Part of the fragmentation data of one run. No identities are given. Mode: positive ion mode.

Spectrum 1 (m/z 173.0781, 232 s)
Large (15-100%): [132.0020, 150.0138, 151.0148, 173.0798]
Small (0-15%): [88.0197, 122.0186, 131.9304, 147.0034, 149.9402, 150.0972, 150.9712, 161.0640, 168.0241]

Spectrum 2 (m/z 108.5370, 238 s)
Large (15-100%): [96.0096, 98.5127]
Small (0-15%): [86.9998, 93.5268, 93.7168, 97.5137, 99.9512, 106.5235]

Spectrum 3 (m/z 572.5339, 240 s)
Large (15-100%): [362.1511, 442.4844, 526.4999, 527.0143]
Small (0-15%): [97.0224, 164.9667, 197.0359, 205.0798, 262.9475, 363.6698, 386.2218, 388.9287, 473.1203, 490.8613, 498.5535, 501.4646, 504.9934, 543.9769]

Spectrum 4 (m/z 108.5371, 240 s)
Large (15-100%): [90.9396, 96.0093, 99.0126]

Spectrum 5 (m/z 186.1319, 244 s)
Large (15-100%): [75.0241, 163.1161, 165.0849, 181.1249, 186.1319]
Small (0-15%): [89.0405, 94.0340, 100.9899, 116.9960, 117.0636, 142.9453, 145.1080, 158.0323, 158.0828, 161.9549, 162.0044, 175.0784, 183.0280]

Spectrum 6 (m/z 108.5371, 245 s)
Large (15-100%): [86.0088, 87.0011, 96.0090]
Small (0-15%): [77.9990]

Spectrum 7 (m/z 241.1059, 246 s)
Large (15-100%): [241.1051]
Small (0-15%): [118.9209, 131.0020, 134.9849, 146.0632, 154.0459, 174.9903, 180.9910, 186.0315, 197.0880, 222.1049, 229.0919, 233.0789, 239.0418]

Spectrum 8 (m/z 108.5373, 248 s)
Large (15-100%): [86.0425, 87.0902, 90.9026, 96.0083]

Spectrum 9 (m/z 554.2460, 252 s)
Large (15-100%): [554.2461]
Small (0-15%): [284.0431, 341.1216, 413.2673, 500.2159, 501.2145, 501.7271, 502.2094, 502.2443, 518.2298, 519.2250, 520.2335, 536.2318, 537.2368, 538.2853, 539.2831, 548.2521, 551.7506]

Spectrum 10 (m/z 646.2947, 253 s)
Large (15-100%): [554.2456, 555.2480, 556.2423]
Small (0-15%): [381.3878, 500.2126, 501.2211, 518.2269, 519.2327, 536.1793, 536.2364, 538.2440, 554.1714, 557.2407, 558.2487, 563.2543, 572.2557, 574.2832, 646.2897]

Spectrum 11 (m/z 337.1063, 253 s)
Large (15-100%): [335.2221, 337.1048]
Small (0-15%): [159.1140, 177.9906, 188.0290, 198.0419, 206.0059, 210.9456, 250.0040, 263.9491, 275.2020, 276.0735, 291.1198, 308.1162, 323.8084, 325.0837, 330.8864, 335.1154]

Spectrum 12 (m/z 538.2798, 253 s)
Large (15-100%): [148.0030, 484.2533, 502.2458, 520.2679, 538.2783]
Small (0-15%): [320.0036, 359.2338, 377.2418, 395.2493, 413.2660, 414.2770, 462.2753, 484.2104, 486.2385, 498.5008, 507.4713, 521.2759, 536.2279]

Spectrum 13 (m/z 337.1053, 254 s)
Large (15-100%): [337.1050]
Small (0-15%): [117.0666, 154.9683, 189.1329, 228.9330, 228.9857, 235.1272, 263.0123, 311.9565, 314.9998, 317.0757, 328.2595, 334.9465, 335.2173]

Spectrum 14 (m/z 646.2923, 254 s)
Large (15-100%): [554.2442, 555.2526]
Small (0-15%): [268.9530, 323.9544, 483.3274, 518.2199, 526.5024, 536.2510, 537.2250, 543.0449, 556.2379, 557.2510, 558.2459, 572.2516, 573.2797, 584.9117, 644.0020, 646.2990]

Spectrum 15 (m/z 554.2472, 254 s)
Large (15-100%): [500.2195, 518.2277, 538.2794, 554.2433]
Small (0-15%): [99.9882, 213.1119, 247.9401, 300.7561, 373.0078, 436.4884, 462.2251, 464.1723, 479.8447, 484.2125, 486.7849, 487.0068, 536.2332, 538.2336]

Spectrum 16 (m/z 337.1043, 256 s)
Large (15-100%): [107.0838, 166.9876, 169.0166, 230.9084, 261.9981, 267.9143, 320.2610, 337.1068]
Small (0-15%): [112.9251, 189.9652, 209.9367, 215.0143, 225.9705, 262.9784, 290.0083, 295.0119, 331.2212, 335.2346]

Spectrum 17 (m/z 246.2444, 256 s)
Large (15-100%): [80.0282, 149.0138, 151.0110, 170.9821, 189.0005, 199.9884, 209.0148, 209.0590, 210.0184, 212.8790, 221.0323, 222.0235, 228.2270]

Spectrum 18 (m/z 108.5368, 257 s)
Large (15-100%): [86.0097, 87.0050, 90.9334, 93.0200, 96.0095, 106.0402]

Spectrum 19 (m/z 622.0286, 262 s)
Large (15-100%): [622.0292]
Small (0-15%): [167.0187, 268.9220, 269.9406, 287.9588, 289.9451, 290.9308, 291.9970, 331.9535, 351.9893, 353.9587, 393.9785, 444.4396, 471.0701, 475.9933, 515.4382, 516.4507, 540.0100]

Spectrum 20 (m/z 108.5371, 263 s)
Large (15-100%): [87.0045, 98.5137]
Small (0-15%): [78.0000, 105.0330, 105.6751]

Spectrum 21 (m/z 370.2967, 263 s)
Large (15-100%): [370.2996]
Small (0-15%): [95.0885, 105.0708, 125.0018, 129.0529, 150.1250, 156.1297, 157.0145, 229.1086, 249.0135, 265.0248, 287.2314, 294.1842, 313.1310, 328.7064, 329.2016, 341.2446, 355.2811]

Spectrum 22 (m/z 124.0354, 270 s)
Large (15-100%): [80.0507, 82.0263, 84.9594, 101.0239, 111.9228, 120.0293, 124.0365]

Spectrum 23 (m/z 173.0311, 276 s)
Large (15-100%): [76.9277, 109.0907, 118.9182, 150.0144]
Small (0-15%): [89.9386, 131.9355, 132.0063, 133.0106, 137.0606, 143.9956, 149.0060, 155.1067, 167.9489, 173.0328]

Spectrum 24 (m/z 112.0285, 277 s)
Large (15-100%): [93.0221, 112.0287]
Small (0-15%): [83.0355, 88.0230, 90.0193, 97.0297, 107.0126, 109.0329]

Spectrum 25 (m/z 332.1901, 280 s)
Large (15-100%): [132.0113, 149.0563, 151.0561, 158.9906, 177.0738, 203.0017, 212.1106, 228.1917, 230.1167, 259.1290, 317.6703, 322.2375, 332.1897]
Small (0-15%): [164.1203, 169.0669, 195.0878, 213.1210, 230.9744]

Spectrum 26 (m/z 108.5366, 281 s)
Large (15-100%): [87.0036, 90.9473, 96.0078, 97.9573, 105.0130]

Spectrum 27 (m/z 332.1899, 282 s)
Large (15-100%): [332.1913]
Small (0-15%): [76.0212, 149.0601, 150.0618, 154.1226, 190.9598, 191.0119, 212.1145, 225.0337, 258.1159, 259.0003, 265.9929, 277.0012, 286.1884, 290.7141, 310.9912, 315.1604, 319.1830]

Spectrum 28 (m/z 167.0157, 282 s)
Large (15-100%): [84.9594, 124.0310, 124.0856, 125.9836, 143.9975, 149.0126, 162.9615]
Small (0-15%): [102.9716, 120.9806, 128.0175, 133.0336, 138.9927, 143.9693, 144.9626, 150.0523, 162.1808]

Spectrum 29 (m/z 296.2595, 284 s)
Large (15-100%): [172.1343, 251.1170, 279.2304, 296.2555]
Small (0-15%): [83.0866, 109.1029, 140.1420, 151.9455, 153.1329, 163.0447, 198.1824, 238.9638, 239.0379, 248.9476, 249.2207, 250.9328, 253.1133, 278.2529]

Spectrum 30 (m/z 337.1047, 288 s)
Large (15-100%): [149.0130, 248.0210, 317.1376, 335.2190, 337.1064]
Small (0-15%): [122.9837, 146.0609, 165.0006, 202.9480, 214.8810, 244.2188, 257.1572, 265.0020, 282.9848, 293.1101, 310.9648, 312.8905, 330.9156]

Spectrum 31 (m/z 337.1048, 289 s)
Large (15-100%): [228.0671, 293.0247, 331.2145, 337.1029]
Small (0-15%): [119.0376, 157.9694, 173.0606, 178.0791, 195.1221, 198.0977, 205.9926, 234.1203, 262.9991, 274.0818, 282.8970, 289.0610, 312.9915, 320.9648]

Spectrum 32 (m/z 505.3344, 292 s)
Large (15-100%): [505.3355]
Small (0-15%): [172.8985, 289.1392, 311.1283, 317.8961, 330.7979, 334.9172, 346.0746, 351.0277, 356.9816, 378.1095, 398.0809, 399.4037, 413.2765, 449.1667, 479.2568, 481.8384, 482.9784]

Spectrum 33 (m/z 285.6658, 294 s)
Large (15-100%): [215.1239, 224.1245, 233.1319, 254.1652, 260.1455, 263.0060, 263.1512, 270.0117, 272.1582, 278.8872, 284.0987]
Small (0-15%): [145.1004, 169.1883, 194.1178, 200.1144, 226.9858, 248.1183, 248.8998]

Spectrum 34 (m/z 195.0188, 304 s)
Large (15-100%): [84.9601, 116.9979, 121.1034, 126.9698, 135.0446, 149.0117, 170.9435, 177.0607, 181.9744, 185.0260, 192.0068, 193.0212, 193.0724]

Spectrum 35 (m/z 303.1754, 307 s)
Large (15-100%): [142.1578, 200.1496, 303.1764]
Small (0-15%): [81.0707, 83.9402, 109.0898, 116.0171, 130.0549, 143.1592, 158.1066, 220.9629, 231.0983, 239.0042, 249.0078, 265.0540, 271.2105, 290.0459, 296.9087]

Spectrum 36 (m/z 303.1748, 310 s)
Large (15-100%): [185.0293, 200.1492, 200.1681, 303.1753]
Small (0-15%): [84.0766, 86.9872, 112.0281, 124.1108, 125.1323, 162.0224, 184.9487, 199.0973, 201.1404, 277.0110, 279.1574, 285.1108, 298.9556, 300.1081]

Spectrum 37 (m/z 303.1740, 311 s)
Large (15-100%): [164.1537, 200.1456, 303.1779]
Small (0-15%): [116.0150, 116.0545, 142.1532, 155.1653, 166.1624, 167.0244, 182.1521, 189.0583, 247.9832, 255.9999, 257.0121, 264.9947, 268.9146, 274.8393, 286.1420]

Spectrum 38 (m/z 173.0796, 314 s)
Large (15-100%): [122.0094, 132.0048, 149.9432, 150.0170, 167.9517]
Small (0-15%): [104.0076, 131.0056, 131.9276, 131.9874]

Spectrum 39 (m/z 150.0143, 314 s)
Large (15-100%): [89.0622, 128.0201, 130.0062, 131.9312, 132.0048, 150.0141]
Small (0-15%): [115.0054, 126.9911, 129.0200, 131.0028, 131.0924, 138.0217]

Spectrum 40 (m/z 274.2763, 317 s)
Large (15-100%): [274.2744]
Small (0-15%): [99.1186, 106.0848, 117.9987, 167.9839, 184.9858, 191.9696, 192.9425, 219.9844, 224.0391, 244.0208, 249.0143, 256.2687, 265.0129, 267.0099]

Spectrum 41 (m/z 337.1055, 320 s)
Large (15-100%): [218.9845, 337.1039]
Small (0-15%): [84.9564, 195.9960, 206.0105, 215.9406, 219.1239, 228.9963, 232.1693, 253.1643, 254.9620, 255.0032, 271.0928, 275.1566, 283.1248, 297.0885, 312.1952, 335.2348]

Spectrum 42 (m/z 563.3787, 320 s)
Large (15-100%): [563.3791]
Small (0-15%): [204.9647, 206.9909, 220.9382, 283.0450, 330.0365, 358.9165, 428.9273, 450.0013, 454.9862, 498.4969, 507.4995, 526.5021, 546.2684, 560.3337, 560.8289, 561.0589, 561.3659]

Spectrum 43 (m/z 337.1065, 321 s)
Large (15-100%): [255.9753, 305.9346, 306.0503, 335.1264, 335.2312, 337.1080]
Small (0-15%): [144.0676, 171.0773, 192.1122, 247.1157, 248.1579, 267.1677, 290.2181, 297.2663, 299.9470, 312.1525, 317.2140, 328.1353]

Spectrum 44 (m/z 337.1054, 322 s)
Large (15-100%): [291.1772, 335.2206, 337.1059]
Small (0-15%): [137.1351, 149.0109, 152.9392, 161.9961, 166.8733, 189.0041, 199.0105, 261.0075, 274.1433, 295.1963, 304.9717, 305.1545, 306.8230, 313.1711, 334.1614]

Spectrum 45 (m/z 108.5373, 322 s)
Large (15-100%): [86.0053, 87.0042, 94.0224, 96.0074, 99.9463]
Small (0-15%): [106.1178]

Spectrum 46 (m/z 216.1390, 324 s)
Large (15-100%): [216.1353]
Small (0-15%): [120.0358, 131.0216, 131.0729, 144.0704, 157.0147, 174.9588, 177.0043, 177.1058, 187.0995, 188.1436, 190.9829, 192.0066, 192.9716, 193.0027, 194.9443, 195.0180, 200.1163]

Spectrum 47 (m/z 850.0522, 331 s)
Large (15-100%): [808.0013, 808.9982, 850.0501]
Small (0-15%): [232.0759, 337.9482, 354.1859, 441.1722, 456.7204, 563.9563, 604.3028, 655.9638, 683.0876, 704.3437, 738.4085, 795.7471, 807.9373, 808.9447, 810.0223]

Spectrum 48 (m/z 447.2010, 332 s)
Large (15-100%): [133.0665, 429.1982]
Small (0-15%): [129.0557, 135.0761, 147.0800, 220.0699, 238.9655, 297.1272, 337.2053, 344.0522, 354.1356, 359.8457, 371.2249, 391.2940, 410.0600, 411.1314, 411.2617, 431.0032]

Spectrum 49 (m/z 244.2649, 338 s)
Large (15-100%): [244.2625]
Small (0-15%): [131.9701, 171.2170, 201.0206, 220.9666, 242.0566]

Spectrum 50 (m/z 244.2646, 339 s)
Large (15-100%): [244.2658]
Small (0-15%): [109.0605, 113.1390, 130.9984, 131.0508, 172.9734, 175.1255, 205.0279, 207.0729, 212.1481, 225.1590, 227.2639, 238.9406, 239.9876, 240.9917]

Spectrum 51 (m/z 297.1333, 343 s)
Large (15-100%): [133.0659, 297.1325]
Small (0-15%): [95.0853, 111.0434, 163.0437, 176.9386, 177.1549, 206.9784, 224.9674, 232.0219, 239.1667, 253.9773, 258.0031, 261.2675, 268.9596, 275.1317, 279.2272, 284.1194]

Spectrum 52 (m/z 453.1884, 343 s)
Large (15-100%): [453.1929]
Small (0-15%): [135.0806, 214.9816, 229.0371, 242.9999, 245.2316, 270.9525, 308.0831, 337.9315, 343.0377, 372.9936, 383.0034, 398.9491, 402.8996, 410.8487, 413.4973, 430.9653, 438.7584]

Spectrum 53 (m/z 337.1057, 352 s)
Large (15-100%): [291.0610, 308.9045, 335.2204, 337.1056]
Small (0-15%): [121.0674, 134.9883, 158.9282, 186.8835, 187.9999, 194.1140, 204.9530, 216.9899, 235.1708, 238.9650, 244.9855, 250.0213, 290.9926, 296.9785]

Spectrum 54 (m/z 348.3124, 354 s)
Large (15-100%): [256.2654, 348.3146]
Small (0-15%): [120.0120, 185.0102, 241.0140, 254.0301, 255.8752, 259.0227, 275.8882, 294.9301, 299.3029, 304.0791, 309.0285, 312.9503, 315.1187, 318.9258, 324.9707, 329.1478]

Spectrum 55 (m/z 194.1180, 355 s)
Large (15-100%): [131.0067, 135.0017, 135.0422, 148.0011, 149.0120, 156.9325, 159.0659, 167.0698, 194.1156]
Small (0-15%): [93.9983, 130.9872, 137.1419, 165.0924, 166.0159, 167.0245, 174.9472, 185.0218, 189.0086]

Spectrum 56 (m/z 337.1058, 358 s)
Large (15-100%): [337.1038]
Small (0-15%): [149.0153, 169.1098, 177.0238, 184.9864, 189.1284, 224.0372, 261.9758, 265.0809, 265.1274, 285.0761, 296.9990, 301.2711, 301.2991, 311.0293, 314.9652, 330.9075, 335.2075]

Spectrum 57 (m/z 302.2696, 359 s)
Large (15-100%): [116.0674, 302.2717]
Small (0-15%): [102.0563, 165.9718, 182.1906, 224.2413, 225.1861, 227.8955, 244.8263, 245.0585, 249.8798, 256.2664, 257.2726, 276.8984, 278.9897, 280.0559, 286.2614, 294.9323]

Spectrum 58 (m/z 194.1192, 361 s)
Large (15-100%): [194.1191]
Small (0-15%): [107.9591, 116.9615, 123.0827, 135.0377, 150.9642, 154.9678, 158.9940, 167.0073, 171.0105, 175.0278, 177.0156, 189.0600]

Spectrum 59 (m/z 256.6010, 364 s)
Large (15-100%): [107.0856, 119.0834, 135.0829, 146.1050, 203.0273, 227.0901, 245.0944]
Small (0-15%): [82.9806, 156.0453, 158.9275, 158.9759, 162.9714, 181.0753, 201.0136, 225.0235, 235.0739, 243.0385, 253.0924]

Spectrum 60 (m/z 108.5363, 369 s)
Large (15-100%): [82.9948, 86.8750, 87.0060, 87.0519, 96.0095, 105.0307]

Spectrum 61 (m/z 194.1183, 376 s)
Large (15-100%): [131.0004, 190.2342, 194.1164]
Small (0-15%): [89.0578, 113.0607, 113.9323, 127.1105, 135.0405, 146.9941, 149.0007, 152.0680, 157.0013, 165.9928, 167.0211, 169.9805, 171.0994, 176.0356, 182.9928]

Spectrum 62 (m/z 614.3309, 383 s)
Large (15-100%): [188.0928, 311.2646, 530.2869, 578.3035, 596.3116, 614.3328]
Small (0-15%): [110.0615, 140.0746, 152.0698, 270.0828, 383.2088, 451.4149, 509.8792, 531.2830, 531.9258, 579.0359, 579.7888, 591.0201]

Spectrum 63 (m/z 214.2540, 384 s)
Large (15-100%): [214.2563]
Small (0-15%): [81.0687, 84.9619, 85.0990, 102.9607, 131.9288, 144.0034, 150.9044, 151.9426, 154.0677, 160.9934, 162.0059, 171.9628, 173.0018, 175.0060, 177.1283, 183.0167, 201.9208]

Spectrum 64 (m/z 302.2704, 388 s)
Large (15-100%): [88.0756, 106.0877, 241.2122, 302.2679]
Small (0-15%): [123.1044, 149.0107, 169.9859, 198.0391, 204.0402, 226.0425, 240.2336, 240.9085, 243.2525, 250.9394, 274.9167, 285.1811, 291.1495, 298.9114]

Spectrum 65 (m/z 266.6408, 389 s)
Large (15-100%): [86.0972, 104.1042, 125.0027, 131.0022, 136.9322, 145.0165, 147.0796, 162.9201, 169.0528, 178.0565, 184.0683, 192.0485, 228.9783, 239.0515, 240.0957, 241.1023, 255.1121, 261.2025]

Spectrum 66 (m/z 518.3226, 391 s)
Large (15-100%): [184.0737, 516.3057, 518.3287]
Small (0-15%): [86.0921, 104.1060, 125.0025, 146.9827, 247.9402, 274.9941, 311.2663, 327.0275, 335.2519, 379.8375, 409.9281, 441.1433, 457.2312, 458.2375, 507.5130]

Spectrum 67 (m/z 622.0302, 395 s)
Large (15-100%): [622.0333]
Small (0-15%): [246.9223, 265.9470, 274.9402, 285.9524, 316.1567, 329.9554, 333.9527, 351.0537, 393.9764, 413.9895, 435.1953, 446.2190, 447.1816, 463.9938, 507.4912, 540.0093, 558.0146]

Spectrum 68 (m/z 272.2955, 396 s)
Large (15-100%): [272.2938]
Small (0-15%): [81.0714, 97.0131, 161.9573, 198.9702, 201.9613, 205.1239, 206.0669, 211.9797, 219.0467, 230.1230, 235.2073, 237.0161, 237.2200, 240.0969, 253.0164, 253.0538, 270.3130]

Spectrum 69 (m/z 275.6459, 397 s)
Large (15-100%): [95.0832, 156.0585, 183.0443, 185.0716, 198.9705, 206.9270, 214.9431, 222.9460, 228.9793, 240.0680, 241.1076, 252.0764, 252.9557, 257.9323, 266.7750, 267.1481, 270.9144, 270.9619]

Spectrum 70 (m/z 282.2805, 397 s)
Large (15-100%): [252.2691, 282.2816]
Small (0-15%): [81.0688, 95.0912, 97.1037, 109.1044, 133.0706, 165.9303, 191.1820, 198.2302, 216.1061, 218.8844, 220.9349, 221.2207, 233.0551, 239.0439, 248.0224, 271.9001]

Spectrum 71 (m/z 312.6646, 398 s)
Large (15-100%): [104.0634, 104.1068, 131.0029, 136.9323, 149.0585, 155.0680, 184.0726, 190.9581, 206.9747, 211.8199, 238.1334, 240.0970, 267.1422, 273.0083, 276.1400, 287.1561, 296.3005, 312.6613]

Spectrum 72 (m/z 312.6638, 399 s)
Large (15-100%): [93.0442, 95.0834, 112.9917, 190.9666, 216.9795, 225.8311, 245.1043, 257.0125, 258.0653, 267.8885, 276.1518, 295.2239, 312.6642]
Small (0-15%): [101.0691, 162.9497, 167.0496, 168.0410, 184.0635]

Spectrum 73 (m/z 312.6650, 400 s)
Large (15-100%): [112.9874, 149.0609, 184.0764, 240.0974, 271.2993, 271.9354, 276.1474, 286.8472, 296.2957]
Small (0-15%): [86.0595, 104.1090, 121.1048, 145.1043, 178.0486, 180.9579, 185.0779, 267.1078, 296.0537]

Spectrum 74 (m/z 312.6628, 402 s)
Large (15-100%): [86.0597, 87.0625, 100.0714, 106.0845, 133.1041, 150.0394, 162.9468, 167.0490, 168.0065, 192.8871, 235.1687, 272.2597, 276.1120, 276.1470, 287.1571, 296.2959, 298.3119, 312.6663]

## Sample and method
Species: Mus musculus
Mass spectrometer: maXis
Study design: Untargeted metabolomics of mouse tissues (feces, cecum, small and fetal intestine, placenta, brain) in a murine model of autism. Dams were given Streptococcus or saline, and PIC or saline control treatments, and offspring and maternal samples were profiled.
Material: fetal intestine
Treatment: saline control
Data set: CalTech murine model autism study
